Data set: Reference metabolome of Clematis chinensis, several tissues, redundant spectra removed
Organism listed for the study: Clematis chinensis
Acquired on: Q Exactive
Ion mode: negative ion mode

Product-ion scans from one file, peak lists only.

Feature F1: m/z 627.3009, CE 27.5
59.014 100.0, 81.940 19.8, 113.949 18.3, 141.018 44.9, 306.754 18.8, 314.340 19.8,
480.119 21.2

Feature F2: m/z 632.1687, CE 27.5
61.988 100.0

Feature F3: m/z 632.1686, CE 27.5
61.988 100.0

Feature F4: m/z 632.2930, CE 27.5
61.988 100.0

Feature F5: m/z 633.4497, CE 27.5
183.139 31.8, 279.233 5.1, 297.244 100.0, 298.247 4.2, 633.448 3.0

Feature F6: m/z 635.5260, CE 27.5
56.080 4.3, 73.041 3.9, 82.934 4.3, 122.121 4.1, 242.282 3.7, 279.233 100.0,
280.236 4.4, 312.987 4.3, 357.088 4.4, 453.334 7.0, 467.188 3.9, 534.190 5.7,
536.490 4.9

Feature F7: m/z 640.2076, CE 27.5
120.013 100.0, 519.185 2.7

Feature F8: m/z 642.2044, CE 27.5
61.988 100.0

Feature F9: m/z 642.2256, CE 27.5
61.988 100.0

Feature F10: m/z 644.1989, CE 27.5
61.988 100.0

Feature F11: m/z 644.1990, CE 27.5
61.988 100.0

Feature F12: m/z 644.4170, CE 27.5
61.988 97.8, 71.014 70.8, 107.992 68.3, 161.046 100.0

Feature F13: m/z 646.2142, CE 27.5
61.988 100.0

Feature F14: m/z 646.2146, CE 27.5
61.988 100.0

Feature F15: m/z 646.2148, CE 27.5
61.988 100.0, 69.091 2.7

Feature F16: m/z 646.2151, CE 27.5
61.988 100.0

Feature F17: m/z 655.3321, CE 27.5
59.014 100.0, 61.988 12.7, 78.959 7.7, 116.112 6.0, 141.017 75.7, 187.224 6.7,
190.027 19.3, 199.077 23.7, 229.052 10.8, 243.067 47.8, 244.074 10.7, 275.063 6.8,
305.001 6.7, 313.144 51.5, 327.124 24.7, 387.364 7.4, 442.110 6.0, 595.286 8.3

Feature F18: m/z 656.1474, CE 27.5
61.988 21.0, 151.004 2.2, 185.061 2.1, 227.035 23.0, 229.051 11.8, 255.030 39.5,
256.036 3.7, 257.046 5.5, 284.033 54.0, 285.040 66.5, 286.045 3.2, 593.152 100.0,
594.153 8.7

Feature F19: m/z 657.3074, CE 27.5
59.014 3.3, 176.011 2.4, 185.061 2.4, 189.019 2.5, 190.027 9.6, 199.077 23.1,
203.036 2.5, 222.017 2.4, 225.056 3.4, 227.071 5.7, 229.051 8.0, 230.058 3.2,
243.066 27.0, 244.073 9.6, 313.145 55.9, 314.148 4.0, 329.140 8.9, 657.307 100.0

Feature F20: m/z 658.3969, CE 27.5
84.009 2.0, 190.028 2.6, 329.140 3.5, 330.143 3.8, 453.338 100.0, 454.342 7.4,
615.389 2.6

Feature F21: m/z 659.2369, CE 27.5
73.029 2.4, 78.959 2.0, 152.995 1.7, 211.859 1.6, 441.192 2.6, 465.194 2.9,
469.225 2.5, 496.180 6.2, 511.202 2.1, 512.169 11.9, 523.199 1.8, 524.205 3.3,
536.171 3.5, 555.189 4.8, 556.194 2.2, 583.223 2.3, 627.209 6.0, 659.237 100.0

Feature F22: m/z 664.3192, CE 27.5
61.988 100.0

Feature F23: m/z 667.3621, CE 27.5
197.022 4.9, 439.322 37.9, 440.323 3.6, 469.333 100.0, 470.337 10.1, 667.363 9.8

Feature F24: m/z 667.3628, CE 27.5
197.023 3.8, 469.333 100.0, 470.338 6.9, 667.364 9.6

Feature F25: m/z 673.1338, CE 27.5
61.988 100.0, 72.894 74.4, 82.980 81.1, 455.215 79.1, 470.788 73.7

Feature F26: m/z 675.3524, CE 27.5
59.014 100.0, 61.988 68.3, 76.477 73.3, 76.861 69.5, 82.551 80.9, 181.603 67.5,
182.390 71.2, 242.479 80.6

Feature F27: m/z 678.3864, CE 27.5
61.988 100.0

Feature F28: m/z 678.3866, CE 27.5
61.988 100.0

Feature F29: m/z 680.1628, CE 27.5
61.988 100.0, 74.968 73.4, 80.114 70.4, 238.769 64.9

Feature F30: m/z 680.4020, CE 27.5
61.988 100.0

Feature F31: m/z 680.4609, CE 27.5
61.988 100.0

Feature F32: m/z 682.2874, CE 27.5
61.988 100.0

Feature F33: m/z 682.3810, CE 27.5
59.014 4.1, 78.959 2.9, 149.145 2.3, 152.996 2.5, 163.996 2.5, 171.103 100.0,
172.105 3.4, 249.186 43.8, 253.093 5.6, 396.750 2.8

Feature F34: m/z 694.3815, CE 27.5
61.988 100.0

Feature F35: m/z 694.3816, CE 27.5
61.988 100.0

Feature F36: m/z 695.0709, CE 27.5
99.926 12.3, 116.929 100.0, 117.929 2.0

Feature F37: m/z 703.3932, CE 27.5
59.014 41.9, 72.993 4.3, 119.050 5.9, 147.045 100.0, 165.056 84.3, 207.067 55.5,
208.070 2.0

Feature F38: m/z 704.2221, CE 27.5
59.014 3.0, 61.988 100.0

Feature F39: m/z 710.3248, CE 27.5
61.988 100.0

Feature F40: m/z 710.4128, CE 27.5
63.455 4.3, 69.461 21.1, 93.525 5.7, 110.981 4.2, 112.592 4.2, 171.103 78.0,
186.654 4.6, 277.217 100.0

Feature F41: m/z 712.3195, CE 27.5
61.988 100.0

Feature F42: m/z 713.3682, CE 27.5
61.988 100.0, 195.200 61.3, 203.094 57.0, 695.002 70.1

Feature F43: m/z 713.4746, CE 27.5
69.248 2.0, 677.495 3.1, 713.474 100.0

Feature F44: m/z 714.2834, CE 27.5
61.988 100.0

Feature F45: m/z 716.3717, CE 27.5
61.988 100.0

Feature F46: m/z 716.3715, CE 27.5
61.988 100.0

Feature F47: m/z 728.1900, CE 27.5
61.988 100.0

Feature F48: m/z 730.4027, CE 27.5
61.988 100.0

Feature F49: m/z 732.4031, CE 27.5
61.988 100.0

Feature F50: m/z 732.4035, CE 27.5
61.988 100.0

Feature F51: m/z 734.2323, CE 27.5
59.014 4.1, 61.988 100.0

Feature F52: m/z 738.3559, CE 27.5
61.988 100.0

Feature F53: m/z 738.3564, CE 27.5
61.988 100.0

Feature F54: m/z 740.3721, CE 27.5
61.988 100.0

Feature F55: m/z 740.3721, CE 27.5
61.988 100.0

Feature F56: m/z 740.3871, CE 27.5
61.988 100.0

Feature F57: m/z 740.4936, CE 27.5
61.988 100.0, 680.506 2.4

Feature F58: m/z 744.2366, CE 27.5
61.988 100.0

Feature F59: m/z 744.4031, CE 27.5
61.988 100.0

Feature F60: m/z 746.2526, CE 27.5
61.988 100.0

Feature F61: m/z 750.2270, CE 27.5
59.014 8.4, 61.988 100.0, 617.205 4.8

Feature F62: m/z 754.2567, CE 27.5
61.988 100.0

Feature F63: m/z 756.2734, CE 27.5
59.014 2.3, 61.988 100.0

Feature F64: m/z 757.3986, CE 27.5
59.014 100.0, 102.957 2.1, 103.015 65.4

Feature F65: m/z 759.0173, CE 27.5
59.014 60.3, 115.025 2.2, 117.004 2.9, 132.982 2.1, 159.015 23.4, 174.993 21.1,
192.959 2.5, 201.026 13.8, 217.003 100.0, 301.027 10.5, 317.004 17.7, 332.981 4.8,
359.014 6.2, 374.993 12.3, 459.017 4.3, 474.995 8.1, 541.005 4.0, 556.984 14.8

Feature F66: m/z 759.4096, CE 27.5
61.988 39.9, 78.959 27.1, 133.167 22.0, 152.996 25.2, 209.118 100.0, 277.217 59.1,
325.181 25.4, 336.404 20.1

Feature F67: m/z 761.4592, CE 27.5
66.959 2.6, 80.917 2.2, 82.954 100.0

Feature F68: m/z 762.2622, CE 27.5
61.988 100.0

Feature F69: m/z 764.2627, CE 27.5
59.014 4.8, 71.014 2.9, 101.024 3.0, 121.030 100.0, 122.033 2.3, 125.025 2.5,
148.041 38.3, 764.262 41.9

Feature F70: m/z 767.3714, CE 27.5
60.993 16.6, 88.988 100.0, 89.025 17.0

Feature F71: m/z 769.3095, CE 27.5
189.020 4.8, 243.066 31.9, 271.097 5.9, 272.018 11.4, 281.067 6.8, 283.047 12.6,
297.061 6.5, 304.008 9.1, 325.057 20.0, 328.132 14.1, 339.072 8.4, 343.155 36.0,
351.109 8.2, 369.119 7.7, 425.146 100.0, 426.147 9.7, 709.288 87.1, 710.289 11.6

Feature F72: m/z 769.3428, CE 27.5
59.014 2.0, 72.993 4.3, 89.025 2.2, 92.975 100.0, 277.217 2.8, 397.136 6.2

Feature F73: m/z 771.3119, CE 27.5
99.926 10.2, 116.929 100.0, 116.973 10.9, 117.929 2.9

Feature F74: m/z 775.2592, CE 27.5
59.014 100.0, 61.988 6.3, 94.925 6.6, 103.015 75.0, 124.060 2.7, 150.852 2.9,
237.744 2.7, 277.218 3.0, 404.310 2.6, 492.366 2.9, 541.388 2.7
